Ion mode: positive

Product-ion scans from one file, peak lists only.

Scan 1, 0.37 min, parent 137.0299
#m/z|I(rel)
137.030|100
90.095|5
118.943|2
90.948|1

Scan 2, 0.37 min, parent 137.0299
#m/z|I(rel)
137.030|100
90.095|4
118.943|2
90.948|1

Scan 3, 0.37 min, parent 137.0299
#m/z|I(rel)
137.030|100
90.095|6

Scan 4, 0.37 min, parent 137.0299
#m/z|I(rel)
137.030|100
90.095|15

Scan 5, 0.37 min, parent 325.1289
#m/z|I(rel)
137.030|100
211.088|22

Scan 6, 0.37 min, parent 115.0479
#m/z|I(rel)
115.048|100
98.021|1
97.024|1

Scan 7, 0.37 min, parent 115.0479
#m/z|I(rel)
115.048|100
98.021|1

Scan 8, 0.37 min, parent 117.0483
#m/z|I(rel)
117.048|100
72.081|18
84.960|16

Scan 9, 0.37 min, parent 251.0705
#m/z|I(rel)
137.030|100

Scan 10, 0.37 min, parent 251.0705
#m/z|I(rel)
137.030|100

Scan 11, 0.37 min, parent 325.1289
#m/z|I(rel)
137.030|100
211.088|22

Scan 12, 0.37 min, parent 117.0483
#m/z|I(rel)
117.048|100
99.025|1
72.042|1

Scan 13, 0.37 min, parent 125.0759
#m/z|I(rel)
78.067|100
125.076|71
107.065|47
60.057|30
84.960|11

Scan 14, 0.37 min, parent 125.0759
#m/z|I(rel)
78.067|100
125.076|64
107.065|45
60.057|32
84.960|30

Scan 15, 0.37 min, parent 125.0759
#m/z|I(rel)
78.067|100
125.076|68
107.065|45
84.960|37
60.057|32

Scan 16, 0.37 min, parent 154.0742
#m/z|I(rel)
89.055|100
136.064|25
107.065|21
154.074|13
90.095|10
77.010|7
60.057|6

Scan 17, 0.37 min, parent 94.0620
#m/z|I(rel)
94.062|100

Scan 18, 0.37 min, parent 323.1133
#m/z|I(rel)
137.030|100

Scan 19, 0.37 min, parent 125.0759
#m/z|I(rel)
78.067|100
125.076|73
107.065|48
60.057|31

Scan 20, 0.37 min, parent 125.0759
#m/z|I(rel)
78.067|100
125.076|67
107.065|43
60.057|31
84.960|18

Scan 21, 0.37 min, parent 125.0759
#m/z|I(rel)
78.067|100
125.076|71
107.065|46
60.057|32
84.960|28

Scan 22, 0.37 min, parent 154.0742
#m/z|I(rel)
89.055|100
136.064|86
154.075|77
107.065|50
90.095|13
137.104|13
124.019|6
123.007|5
77.010|5

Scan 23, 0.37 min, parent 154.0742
#m/z|I(rel)
89.055|100
136.064|84
154.074|68
107.065|53
90.095|10
137.104|9

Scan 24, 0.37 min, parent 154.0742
#m/z|I(rel)
89.055|100
136.064|82
154.074|73
107.065|49

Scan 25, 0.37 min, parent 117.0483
#m/z|I(rel)
117.048|100
84.960|19
99.025|8

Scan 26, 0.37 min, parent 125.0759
#m/z|I(rel)
78.067|100
60.057|72
107.065|29
125.076|24

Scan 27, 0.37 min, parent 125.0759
#m/z|I(rel)
78.067|100
60.057|68
107.065|30
125.076|24
84.960|20
111.023|8

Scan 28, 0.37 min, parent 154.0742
#m/z|I(rel)
89.055|100
136.064|24
107.065|20
90.095|15
154.074|12
77.010|11
60.057|5
124.019|5
137.104|5

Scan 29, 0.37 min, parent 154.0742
#m/z|I(rel)
89.055|100
136.064|23
107.065|21
154.074|10
90.095|10
77.010|7
60.057|6

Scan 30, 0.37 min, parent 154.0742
#m/z|I(rel)
89.055|100
136.064|25
107.065|20
77.010|14
154.074|12
90.095|10

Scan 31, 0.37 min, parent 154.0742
#m/z|I(rel)
89.055|100
136.064|28
107.065|20
77.010|14
154.074|13

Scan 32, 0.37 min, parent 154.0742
#m/z|I(rel)
89.055|100
136.064|24
81.045|21
107.065|19

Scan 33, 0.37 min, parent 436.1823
#m/z|I(rel)
250.099|100

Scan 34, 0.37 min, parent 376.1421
#m/z|I(rel)
376.142|100
209.073|17
208.070|6
191.062|6

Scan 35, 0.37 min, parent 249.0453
#m/z|I(rel)
77.027|100
124.019|99
155.991|81
249.045|50
77.010|45
126.034|42

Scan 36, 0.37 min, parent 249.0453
#m/z|I(rel)
77.027|100
124.019|100
155.991|83
249.045|57
77.010|57

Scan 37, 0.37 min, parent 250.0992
#m/z|I(rel)
250.099|100
137.030|14
232.089|11

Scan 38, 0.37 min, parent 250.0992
#m/z|I(rel)
250.099|100
232.089|13
137.030|11

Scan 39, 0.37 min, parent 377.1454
#m/z|I(rel)
377.146|100
209.073|12
191.062|4

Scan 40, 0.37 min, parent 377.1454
#m/z|I(rel)
377.146|100
209.073|13
191.062|5

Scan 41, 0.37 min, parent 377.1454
#m/z|I(rel)
377.146|100
209.073|16

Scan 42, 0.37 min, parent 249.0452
#m/z|I(rel)
77.027|100
124.019|98
155.991|86
77.010|50
249.045|47
126.034|38

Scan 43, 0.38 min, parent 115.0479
#m/z|I(rel)
115.048|100
97.024|1
98.021|1

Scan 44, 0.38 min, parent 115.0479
#m/z|I(rel)
115.048|100
115.027|1
115.069|1

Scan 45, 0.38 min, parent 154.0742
#m/z|I(rel)
89.055|100
136.064|80
154.074|65
107.065|48
90.095|9
137.104|8
124.019|7

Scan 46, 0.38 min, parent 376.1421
#m/z|I(rel)
376.142|100
209.073|14
208.069|5
191.062|4

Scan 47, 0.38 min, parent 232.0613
#m/z|I(rel)
232.061|100
231.055|1

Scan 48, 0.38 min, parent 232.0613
#m/z|I(rel)
232.062|100
144.993|5

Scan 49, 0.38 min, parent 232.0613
#m/z|I(rel)
232.062|100
144.993|6

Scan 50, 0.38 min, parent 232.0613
#m/z|I(rel)
232.062|100
144.993|6

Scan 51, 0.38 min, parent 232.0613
#m/z|I(rel)
232.062|100

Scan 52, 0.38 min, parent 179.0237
#m/z|I(rel)
179.025|100

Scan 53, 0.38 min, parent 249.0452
#m/z|I(rel)
249.045|100
155.991|61
124.018|34
126.034|20
77.027|17
202.036|10
232.089|8

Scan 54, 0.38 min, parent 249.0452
#m/z|I(rel)
249.045|100
155.991|64

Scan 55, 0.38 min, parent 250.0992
#m/z|I(rel)
250.099|100
137.030|12
232.089|6
136.034|1
147.045|1
126.043|1

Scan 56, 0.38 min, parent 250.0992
#m/z|I(rel)
250.099|100
232.089|6
137.030|6

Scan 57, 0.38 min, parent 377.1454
#m/z|I(rel)
377.146|100
209.073|9
191.062|3

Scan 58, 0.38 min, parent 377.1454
#m/z|I(rel)
377.146|100
209.073|9
191.062|3

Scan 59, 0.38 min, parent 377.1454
#m/z|I(rel)
377.146|100
209.073|10

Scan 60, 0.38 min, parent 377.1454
#m/z|I(rel)
377.146|100
209.073|10

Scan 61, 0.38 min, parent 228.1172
#m/z|I(rel)
115.048|100
143.072|80
88.058|44

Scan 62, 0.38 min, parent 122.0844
#m/z|I(rel)
75.076|100
122.084|43

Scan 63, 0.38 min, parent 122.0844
#m/z|I(rel)
75.076|100
122.085|42
80.049|18
96.044|5

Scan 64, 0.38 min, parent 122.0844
#m/z|I(rel)
75.076|100
80.050|47
122.085|40
96.044|11
79.054|4

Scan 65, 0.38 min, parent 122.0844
#m/z|I(rel)
75.076|100
122.085|42
80.049|39
96.044|10
79.054|8

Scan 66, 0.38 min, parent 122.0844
#m/z|I(rel)
75.076|100
122.085|44
80.049|32

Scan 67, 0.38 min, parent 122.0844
#m/z|I(rel)
75.076|100
122.084|42
80.049|23

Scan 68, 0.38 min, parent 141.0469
#m/z|I(rel)
141.047|100
123.023|3
97.031|2
113.026|1

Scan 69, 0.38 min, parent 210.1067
#m/z|I(rel)
143.072|100
88.058|36
150.086|27
101.061|27

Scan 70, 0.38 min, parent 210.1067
#m/z|I(rel)
143.072|100

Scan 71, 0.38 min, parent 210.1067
#m/z|I(rel)
143.072|100

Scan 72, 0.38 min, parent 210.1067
#m/z|I(rel)
143.072|100

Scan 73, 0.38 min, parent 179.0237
#m/z|I(rel)
179.024|100

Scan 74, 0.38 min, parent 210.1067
#m/z|I(rel)
143.072|100

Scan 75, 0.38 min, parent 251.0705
#m/z|I(rel)
137.030|100

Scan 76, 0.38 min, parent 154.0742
#m/z|I(rel)
89.055|100
136.064|84
154.074|73
107.065|49
90.095|13
137.103|13
123.007|7
124.018|7
77.010|5

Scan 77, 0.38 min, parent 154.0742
#m/z|I(rel)
89.055|100
136.064|85
154.074|76
107.065|49
90.095|10
137.104|10

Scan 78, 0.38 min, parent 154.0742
#m/z|I(rel)
89.055|100
136.064|85
154.074|75
107.065|51

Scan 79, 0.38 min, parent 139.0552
#m/z|I(rel)
92.110|100
77.027|58
92.046|55
139.056|41
121.045|25

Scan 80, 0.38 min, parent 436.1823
#m/z|I(rel)
202.180|100
141.047|39
377.145|38
250.099|21
122.084|18
364.140|12
203.086|11
203.183|10
154.074|7
376.142|6

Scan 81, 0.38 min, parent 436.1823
#m/z|I(rel)
250.099|100
209.073|24

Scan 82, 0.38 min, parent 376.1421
#m/z|I(rel)
376.142|100
209.073|13
208.069|5
191.062|4
190.059|2

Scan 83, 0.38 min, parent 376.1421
#m/z|I(rel)
376.142|100

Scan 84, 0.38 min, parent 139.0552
#m/z|I(rel)
92.046|100
77.027|100
139.055|68
121.045|45
92.059|28

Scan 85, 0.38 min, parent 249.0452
#m/z|I(rel)
202.078|100
202.180|41
209.073|17
141.047|15
203.081|13
122.084|7
137.030|7
203.183|4

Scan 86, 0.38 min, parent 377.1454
#m/z|I(rel)
377.146|100

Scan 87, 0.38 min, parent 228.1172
#m/z|I(rel)
202.078|100
202.180|42
115.048|18
141.047|17
211.088|15
209.073|14
203.081|12
122.084|8
137.030|6
124.100|5
185.127|5
203.183|4
203.086|4

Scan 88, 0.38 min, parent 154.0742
#m/z|I(rel)
89.055|100
136.064|87
154.074|78
107.065|51
137.104|11
90.095|11

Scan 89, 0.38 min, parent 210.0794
#m/z|I(rel)
143.072|100

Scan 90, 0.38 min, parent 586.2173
#m/z|I(rel)
586.217|100
585.213|12

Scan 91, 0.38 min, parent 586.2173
#m/z|I(rel)
232.062|100
377.146|32
586.219|8
